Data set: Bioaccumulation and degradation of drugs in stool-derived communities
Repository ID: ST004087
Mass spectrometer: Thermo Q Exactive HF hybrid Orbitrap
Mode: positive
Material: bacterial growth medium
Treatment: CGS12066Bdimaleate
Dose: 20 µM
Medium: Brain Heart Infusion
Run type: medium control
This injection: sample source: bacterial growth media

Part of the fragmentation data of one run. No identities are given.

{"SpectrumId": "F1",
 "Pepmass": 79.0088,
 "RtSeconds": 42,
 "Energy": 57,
 "MZ": [61.011, 62.019, 62.991, 63.998],
 "rel_int": [22, 7, 4, 100]}

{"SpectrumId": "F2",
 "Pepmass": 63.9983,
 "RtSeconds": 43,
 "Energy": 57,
 "MZ": [57.149, 59.967, 63.998],
 "rel_int": [2, 9, 100]}

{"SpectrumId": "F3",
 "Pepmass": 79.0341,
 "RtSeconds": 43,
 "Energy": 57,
 "MZ": [61.011, 62.019, 62.991, 63.998],
 "rel_int": [22, 7, 4, 100]}

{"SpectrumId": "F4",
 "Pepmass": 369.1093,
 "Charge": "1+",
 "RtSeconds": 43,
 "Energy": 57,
 "MZ": [84.081, 207.029, 271.026, 312.051, 338.066, 369.109],
 "rel_int": [9, 4, 4, 100, 4, 82]}

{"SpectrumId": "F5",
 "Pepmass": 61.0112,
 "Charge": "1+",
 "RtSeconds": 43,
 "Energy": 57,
 "MZ": [53.228, 54.314, 54.580, 61.011],
 "rel_int": [1, 2, 1, 100]}

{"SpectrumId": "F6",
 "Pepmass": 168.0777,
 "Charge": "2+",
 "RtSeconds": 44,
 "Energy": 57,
 "MZ": [56.050, 58.066, 71.073, 98.097, 101.108, 153.090, 168.078, 183.042, 208.037, 235.048, 237.063, 253.058, 264.075, 278.090],
 "rel_int": [4, 12, 4, 5, 23, 6, 100, 4, 6, 10, 4, 11, 4, 11]}

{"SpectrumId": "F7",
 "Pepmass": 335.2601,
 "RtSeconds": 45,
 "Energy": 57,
 "MZ": [84.081, 168.069, 183.042, 208.037, 236.056, 237.064, 251.079, 262.059, 278.090, 304.106],
 "rel_int": [10, 3, 5, 7, 3, 7, 4, 3, 100, 4]}

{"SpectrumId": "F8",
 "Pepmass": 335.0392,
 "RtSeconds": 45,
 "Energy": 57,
 "MZ": [84.081, 158.040, 168.068, 183.042, 208.037, 215.041, 235.048, 236.056, 237.064, 251.082, 262.059, 278.090, 304.107],
 "rel_int": [10, 4, 4, 6, 10, 3, 3, 5, 7, 4, 3, 100, 4]}

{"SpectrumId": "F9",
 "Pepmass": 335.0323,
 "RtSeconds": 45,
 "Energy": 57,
 "MZ": [84.081, 183.042, 208.037, 237.064, 251.080, 278.090, 304.106],
 "rel_int": [10, 4, 6, 6, 3, 100, 4]}

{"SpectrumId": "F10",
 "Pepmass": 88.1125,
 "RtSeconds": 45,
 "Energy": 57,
 "MZ": [60.081, 70.066, 71.050, 88.113],
 "rel_int": [5, 7, 9, 100]}

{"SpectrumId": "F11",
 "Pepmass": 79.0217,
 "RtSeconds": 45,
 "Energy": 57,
 "MZ": [61.011, 62.019, 62.990, 63.998, 79.022],
 "rel_int": [24, 7, 4, 100, 100]}

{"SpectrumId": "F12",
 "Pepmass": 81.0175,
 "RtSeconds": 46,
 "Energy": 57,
 "MZ": [63.007, 64.015, 64.986, 65.994, 81.018],
 "rel_int": [23, 7, 4, 100, 100]}
